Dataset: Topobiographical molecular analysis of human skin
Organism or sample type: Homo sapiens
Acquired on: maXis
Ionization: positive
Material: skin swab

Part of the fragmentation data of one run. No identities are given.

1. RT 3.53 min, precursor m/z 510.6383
| m/z | rel. int. |
|---|---|
| 508.9551 | 94 |
| 507.3104 | 43 |
| 503.9507 | 26 |
| 503.2956 | 57 |
| 501.9587 | 48 |
| 496.2879 | 36 |
| 459.2787 | 42 |
| 445.9332 | 24 |
| 415.2518 | 42 |
| 327.2003 | 34 |
| 283.1700 | 41 |
| 265.1642 | 25 |
| 243.1210 | 23 |
| 239.1465 | 32 |
| 221.1359 | 26 |
| 177.1111 | 100 |
| 133.0858 | 89 |
| 111.0444 | 26 |

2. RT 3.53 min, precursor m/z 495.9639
| m/z | rel. int. |
|---|---|
| 495.9581 | 76 |
| 494.2883 | 44 |
| 493.9364 | 31 |
| 492.9692 | 24 |
| 489.2704 | 17 |
| 488.9420 | 23 |
| 487.3035 | 18 |
| 486.9528 | 42 |
| 415.2541 | 21 |
| 393.2089 | 23 |
| 387.2276 | 18 |
| 373.2140 | 19 |
| 327.2000 | 31 |
| 283.1731 | 46 |
| 239.1452 | 28 |
| 195.1221 | 18 |
| 177.1101 | 42 |
| 133.0842 | 100 |

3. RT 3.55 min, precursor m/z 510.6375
| m/z | rel. int. |
|---|---|
| 508.9583 | 59 |
| 508.6088 | 23 |
| 507.9742 | 17 |
| 507.3063 | 30 |
| 504.2893 | 18 |
| 503.2855 | 30 |
| 501.9663 | 25 |
| 495.9557 | 25 |
| 459.2744 | 19 |
| 437.2328 | 19 |
| 415.2521 | 28 |
| 371.2255 | 40 |
| 327.2015 | 29 |
| 309.1868 | 20 |
| 283.1725 | 33 |
| 239.1469 | 18 |
| 177.1104 | 32 |
| 133.0834 | 100 |

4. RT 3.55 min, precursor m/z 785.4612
| m/z | rel. int. |
|---|---|
| 785.4512 | 100 |
| 783.4778 | 31 |
| 783.2455 | 31 |
| 782.9703 | 57 |
| 782.4736 | 52 |
| 777.9407 | 8 |
| 773.9628 | 9 |
| 613.3342 | 8 |
| 569.3140 | 10 |
| 481.2609 | 13 |
| 393.2078 | 14 |
| 365.1306 | 15 |
| 349.1813 | 13 |
| 327.1962 | 11 |
| 177.1101 | 17 |
| 157.0866 | 8 |
| 133.0859 | 26 |
| 111.0455 | 7 |

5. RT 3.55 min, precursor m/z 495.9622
| m/z | rel. int. |
|---|---|
| 495.9572 | 100 |
| 494.2828 | 21 |
| 493.3064 | 14 |
| 459.2759 | 27 |
| 416.2585 | 13 |
| 415.2513 | 26 |
| 371.2257 | 24 |
| 327.1972 | 15 |
| 287.1464 | 13 |
| 283.1713 | 13 |
| 254.1404 | 11 |
| 239.1473 | 19 |
| 221.1393 | 12 |
| 195.1220 | 19 |
| 177.1110 | 22 |
| 137.0589 | 10 |
| 133.0848 | 56 |
| 111.0441 | 13 |

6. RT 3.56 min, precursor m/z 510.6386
| m/z | rel. int. |
|---|---|
| 508.9602 | 78 |
| 508.6029 | 28 |
| 507.3090 | 52 |
| 503.6161 | 35 |
| 503.2864 | 74 |
| 502.3001 | 33 |
| 501.9701 | 55 |
| 496.2862 | 42 |
| 495.9459 | 30 |
| 481.2620 | 37 |
| 415.2530 | 32 |
| 371.2202 | 48 |
| 327.2006 | 67 |
| 283.1727 | 36 |
| 221.1388 | 31 |
| 219.1218 | 31 |
| 177.1116 | 67 |
| 133.0848 | 100 |

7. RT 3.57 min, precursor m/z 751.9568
| m/z | rel. int. |
|---|---|
| 751.9490 | 100 |
| 748.9058 | 6 |
| 743.9299 | 7 |
| 743.4378 | 11 |
| 547.2789 | 7 |
| 437.2327 | 7 |
| 415.2522 | 6 |
| 393.2002 | 9 |
| 349.1837 | 6 |
| 337.1001 | 7 |
| 269.1342 | 6 |
| 243.1216 | 5 |
| 230.1130 | 5 |
| 219.1228 | 6 |
| 177.1122 | 8 |
| 155.0715 | 6 |
| 137.0578 | 6 |
| 133.0857 | 25 |

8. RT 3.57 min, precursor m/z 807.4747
| m/z | rel. int. |
|---|---|
| 807.4631 | 100 |
| 805.4901 | 46 |
| 804.9882 | 72 |
| 804.4859 | 73 |
| 796.4706 | 10 |
| 795.9675 | 11 |
| 569.3083 | 8 |
| 525.2883 | 15 |
| 481.2597 | 8 |
| 349.1782 | 14 |
| 327.1990 | 8 |
| 283.1646 | 7 |
| 261.1284 | 7 |
| 199.0947 | 7 |
| 177.1105 | 14 |
| 137.0605 | 8 |
| 133.0845 | 29 |
| 111.0446 | 11 |

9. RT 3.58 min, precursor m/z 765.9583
| m/z | rel. int. |
|---|---|
| 764.4474 | 15 |
| 764.4077 | 11 |
| 763.9365 | 37 |
| 763.4382 | 63 |
| 762.9375 | 100 |
| 754.9253 | 11 |
| 754.4337 | 13 |
| 438.2399 | 10 |
| 437.2274 | 12 |
| 393.2079 | 11 |
| 349.1933 | 10 |
| 344.1039 | 14 |
| 343.1079 | 10 |
| 287.1504 | 12 |
| 175.1008 | 11 |
| 134.0905 | 12 |
| 133.0847 | 41 |
| 113.0585 | 14 |

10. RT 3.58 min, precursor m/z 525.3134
| m/z | rel. int. |
|---|---|
| 525.3061 | 100 |
| 523.6307 | 32 |
| 523.2832 | 29 |
| 522.6533 | 29 |
| 522.3146 | 19 |
| 521.9879 | 24 |
| 518.3023 | 27 |
| 517.9660 | 20 |
| 516.3097 | 19 |
| 503.3024 | 20 |
| 459.2777 | 19 |
| 349.1801 | 16 |
| 327.2002 | 25 |
| 283.1731 | 15 |
| 239.1478 | 18 |
| 221.1342 | 17 |
| 177.1093 | 27 |
| 133.0856 | 50 |

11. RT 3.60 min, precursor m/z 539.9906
| m/z | rel. int. |
|---|---|
| 538.3077 | 93 |
| 537.9570 | 64 |
| 537.3251 | 29 |
| 536.9958 | 37 |
| 536.6586 | 35 |
| 532.9726 | 39 |
| 532.6356 | 67 |
| 531.6507 | 27 |
| 531.3179 | 39 |
| 530.9844 | 47 |
| 481.2598 | 35 |
| 459.2769 | 26 |
| 371.2241 | 29 |
| 239.1465 | 27 |
| 221.1367 | 38 |
| 199.1233 | 23 |
| 177.1098 | 69 |
| 133.0843 | 100 |

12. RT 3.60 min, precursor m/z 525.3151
| m/z | rel. int. |
|---|---|
| 525.3078 | 100 |
| 523.6305 | 21 |
| 523.2888 | 12 |
| 521.9813 | 22 |
| 518.6315 | 12 |
| 518.2958 | 20 |
| 517.9587 | 22 |
| 459.2780 | 27 |
| 415.2505 | 20 |
| 371.2263 | 16 |
| 327.2016 | 22 |
| 283.1732 | 14 |
| 221.1373 | 17 |
| 199.1260 | 12 |
| 177.1094 | 24 |
| 155.0692 | 12 |
| 133.0853 | 56 |
| 131.0695 | 14 |

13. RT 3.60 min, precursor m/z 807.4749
| m/z | rel. int. |
|---|---|
| 807.4662 | 100 |
| 805.4865 | 32 |
| 805.2977 | 6 |
| 804.9852 | 65 |
| 804.4885 | 69 |
| 795.9729 | 10 |
| 613.3275 | 7 |
| 569.3111 | 10 |
| 565.2647 | 6 |
| 525.2855 | 7 |
| 481.2593 | 14 |
| 394.2078 | 6 |
| 327.2039 | 6 |
| 283.1835 | 7 |
| 155.0732 | 5 |
| 134.0889 | 6 |
| 133.0854 | 29 |
| 131.0710 | 7 |

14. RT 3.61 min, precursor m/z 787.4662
| m/z | rel. int. |
|---|---|
| 785.9561 | 31 |
| 785.4507 | 100 |
| 784.9493 | 76 |
| 784.8443 | 12 |
| 784.4167 | 12 |
| 481.2626 | 14 |
| 437.2366 | 14 |
| 371.2262 | 13 |
| 365.1346 | 19 |
| 307.1758 | 12 |
| 300.0844 | 12 |
| 269.1426 | 12 |
| 199.1041 | 16 |
| 190.0517 | 13 |
| 177.1109 | 14 |
| 137.0573 | 13 |
| 133.0852 | 75 |
| 131.0721 | 12 |

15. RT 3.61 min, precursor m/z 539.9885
| m/z | rel. int. |
|---|---|
| 539.9824 | 100 |
| 538.3131 | 41 |
| 537.9573 | 18 |
| 537.3303 | 16 |
| 536.9916 | 28 |
| 536.6547 | 29 |
| 533.2994 | 16 |
| 532.9700 | 13 |
| 532.6349 | 25 |
| 531.6508 | 13 |
| 530.9805 | 24 |
| 503.3086 | 12 |
| 459.2766 | 14 |
| 415.2518 | 11 |
| 327.2003 | 12 |
| 221.1386 | 12 |
| 177.1107 | 25 |
| 133.0856 | 58 |

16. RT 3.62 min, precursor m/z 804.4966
| m/z | rel. int. |
|---|---|
| 804.4891 | 100 |
| 801.9683 | 8 |
| 800.4478 | 7 |
| 796.4736 | 7 |
| 795.9636 | 7 |
| 569.3077 | 14 |
| 547.3305 | 7 |
| 525.2851 | 11 |
| 481.2661 | 11 |
| 463.2615 | 9 |
| 383.2087 | 9 |
| 331.1790 | 6 |
| 305.1586 | 8 |
| 199.0975 | 6 |
| 177.1095 | 6 |
| 144.0804 | 7 |
| 133.0852 | 38 |
| 87.0468 | 6 |

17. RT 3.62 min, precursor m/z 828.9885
| m/z | rel. int. |
|---|---|
| 827.0066 | 71 |
| 826.5000 | 100 |
| 818.9883 | 7 |
| 817.9883 | 9 |
| 613.3437 | 7 |
| 569.3116 | 10 |
| 525.2875 | 9 |
| 481.2582 | 9 |
| 437.2433 | 10 |
| 394.2100 | 7 |
| 331.1723 | 15 |
| 287.1462 | 8 |
| 243.1187 | 14 |
| 177.1110 | 10 |
| 175.0986 | 10 |
| 134.0902 | 8 |
| 133.0856 | 44 |
| 89.0586 | 10 |

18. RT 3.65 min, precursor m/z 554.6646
| m/z | rel. int. |
|---|---|
| 554.6588 | 100 |
| 552.9844 | 34 |
| 552.6299 | 17 |
| 552.3279 | 13 |
| 551.6696 | 12 |
| 551.3340 | 15 |
| 547.6441 | 9 |
| 547.3162 | 22 |
| 525.6464 | 10 |
| 415.2550 | 12 |
| 371.2261 | 12 |
| 327.2022 | 17 |
| 283.1746 | 25 |
| 221.1372 | 9 |
| 177.1107 | 30 |
| 155.0691 | 10 |
| 133.0863 | 43 |
| 111.0423 | 9 |

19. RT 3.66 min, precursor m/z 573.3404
| m/z | rel. int. |
|---|---|
| 573.3388 | 96 |
| 571.6815 | 38 |
| 570.3209 | 35 |
| 569.9943 | 42 |
| 569.6548 | 39 |
| 569.3148 | 100 |
| 568.3326 | 31 |
| 567.9939 | 81 |
| 567.6577 | 85 |
| 567.3170 | 29 |
| 566.6778 | 45 |
| 566.3407 | 37 |
| 566.0112 | 38 |
| 562.3221 | 29 |
| 525.2833 | 40 |
| 481.2624 | 27 |
| 437.2285 | 31 |
| 133.0850 | 50 |

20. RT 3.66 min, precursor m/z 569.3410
| m/z | rel. int. |
|---|---|
| 567.6599 | 100 |
| 567.3161 | 19 |
| 566.6790 | 49 |
| 566.3419 | 55 |
| 566.0074 | 36 |
| 562.9594 | 16 |
| 562.6513 | 16 |
| 562.3244 | 23 |
| 561.9888 | 24 |
| 561.0016 | 21 |
| 560.3348 | 27 |
| 554.6574 | 20 |
| 525.2891 | 21 |
| 463.2462 | 21 |
| 371.2238 | 19 |
| 195.1201 | 16 |
| 177.1095 | 17 |
| 133.0857 | 50 |

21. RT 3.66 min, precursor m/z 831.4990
| m/z | rel. int. |
|---|---|
| 829.9735 | 71 |
| 829.4769 | 100 |
| 828.9728 | 45 |
| 828.4410 | 51 |
| 828.0186 | 33 |
| 766.1844 | 31 |
| 743.0663 | 34 |
| 735.4390 | 33 |
| 592.6404 | 31 |
| 492.2965 | 34 |
| 419.2101 | 33 |
| 393.2212 | 52 |
| 353.1987 | 36 |
| 282.1552 | 43 |
| 262.1643 | 40 |
| 181.0477 | 33 |
| 177.1123 | 37 |
| 133.0861 | 76 |

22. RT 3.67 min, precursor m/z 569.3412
| m/z | rel. int. |
|---|---|
| 567.6629 | 100 |
| 567.3112 | 31 |
| 566.3435 | 25 |
| 566.0128 | 26 |
| 562.3223 | 16 |
| 561.9853 | 18 |
| 561.0089 | 14 |
| 525.2850 | 18 |
| 481.2685 | 16 |
| 463.2532 | 16 |
| 459.2825 | 20 |
| 371.2264 | 19 |
| 327.1957 | 21 |
| 305.1546 | 21 |
| 283.1723 | 20 |
| 221.1369 | 21 |
| 177.1109 | 49 |
| 133.0849 | 63 |

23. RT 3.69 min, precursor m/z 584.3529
| m/z | rel. int. |
|---|---|
| 582.6766 | 59 |
| 582.3321 | 91 |
| 581.9799 | 42 |
| 581.3560 | 30 |
| 581.0209 | 43 |
| 580.6879 | 49 |
| 577.3251 | 35 |
| 576.6622 | 43 |
| 415.2589 | 33 |
| 393.2069 | 29 |
| 371.2218 | 36 |
| 343.2043 | 31 |
| 327.2054 | 46 |
| 283.1708 | 35 |
| 221.1360 | 28 |
| 177.1109 | 32 |
| 134.0895 | 41 |
| 133.0848 | 100 |

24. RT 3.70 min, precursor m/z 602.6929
| m/z | rel. int. |
|---|---|
| 602.6902 | 100 |
| 601.0339 | 31 |
| 599.6740 | 28 |
| 599.3349 | 37 |
| 599.0071 | 39 |
| 598.6660 | 50 |
| 598.0207 | 29 |
| 597.6851 | 36 |
| 597.3444 | 64 |
| 597.0045 | 33 |
| 596.3633 | 31 |
| 595.3632 | 39 |
| 569.3081 | 41 |
| 525.2888 | 35 |
| 481.2556 | 32 |
| 437.2354 | 29 |
| 393.1917 | 26 |
| 133.0873 | 40 |

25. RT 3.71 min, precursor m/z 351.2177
| m/z | rel. int. |
|---|---|
| 351.2130 | 100 |
| 349.1955 | 16 |
| 349.1641 | 7 |
| 336.1872 | 4 |
| 335.1745 | 4 |
| 333.1756 | 4 |
| 317.2010 | 5 |
| 313.2072 | 4 |
| 267.1646 | 4 |
| 219.1394 | 4 |
| 211.1292 | 4 |
| 177.1259 | 5 |
| 172.0716 | 4 |
| 153.0898 | 4 |
| 147.0837 | 4 |

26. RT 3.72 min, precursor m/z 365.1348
| m/z | rel. int. |
|---|---|
| 365.1337 | 100 |
| 363.2106 | 11 |
| 363.1726 | 17 |
| 301.1529 | 9 |
| 279.1508 | 8 |
| 248.1601 | 8 |
| 242.0903 | 7 |
| 225.1129 | 11 |
| 204.0825 | 7 |
| 201.0914 | 7 |
| 199.1452 | 8 |
| 195.0977 | 23 |
| 168.0530 | 7 |
| 161.0728 | 7 |
| 147.0331 | 8 |
| 137.0938 | 7 |
| 117.0919 | 9 |
| 111.0387 | 7 |

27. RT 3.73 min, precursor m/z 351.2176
| m/z | rel. int. |
|---|---|
| 351.2126 | 100 |
| 349.1939 | 25 |
| 349.1596 | 5 |
| 289.1138 | 4 |
| 271.1700 | 5 |
| 247.0838 | 5 |
| 234.1599 | 4 |
| 223.0772 | 5 |
| 208.1040 | 5 |
| 207.1013 | 5 |
| 154.0161 | 4 |
| 153.1021 | 5 |
| 152.0461 | 5 |
| 145.0988 | 4 |
| 123.0608 | 5 |
| 123.0431 | 4 |
| 106.9786 | 5 |
| 93.0415 | 4 |

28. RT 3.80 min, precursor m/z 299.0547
| m/z | rel. int. |
|---|---|
| 299.0507 | 98 |
| 297.1463 | 13 |
| 297.0556 | 75 |
| 281.1475 | 9 |
| 279.1353 | 27 |
| 275.2509 | 16 |
| 258.2484 | 20 |
| 257.2445 | 100 |
| 257.0049 | 10 |
| 239.2355 | 22 |
| 202.9806 | 11 |
| 201.1837 | 11 |
| 200.9879 | 13 |
| 194.0744 | 12 |
| 176.0349 | 11 |
| 126.8275 | 8 |
| 121.0423 | 9 |
| 107.0486 | 8 |

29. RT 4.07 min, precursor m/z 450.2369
| m/z | rel. int. |
|---|---|
| 447.2931 | 13 |
| 435.2067 | 12 |
| 434.2104 | 15 |
| 433.2077 | 100 |
| 432.2048 | 11 |
| 409.0704 | 12 |
| 391.0676 | 13 |
| 389.2180 | 14 |
| 251.1307 | 12 |
| 243.1154 | 14 |
| 225.1079 | 11 |
| 189.0581 | 10 |
| 183.0972 | 15 |
| 155.0689 | 18 |
| 129.0493 | 10 |
| 122.0418 | 9 |
| 113.0569 | 14 |
| 95.0874 | 11 |

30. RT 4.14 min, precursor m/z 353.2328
| m/z | rel. int. |
|---|---|
| 353.2292 | 100 |
| 351.2153 | 41 |
| 351.1740 | 6 |
| 333.1974 | 6 |
| 315.1895 | 5 |
| 313.2124 | 4 |
| 291.1185 | 4 |
| 289.1273 | 4 |
| 263.0695 | 4 |
| 238.2206 | 4 |
| 221.0123 | 4 |
| 210.1597 | 4 |
| 195.1009 | 4 |
| 183.1026 | 4 |
| 167.9860 | 4 |
| 137.0961 | 4 |
| 127.0829 | 4 |
| 121.0991 | 4 |
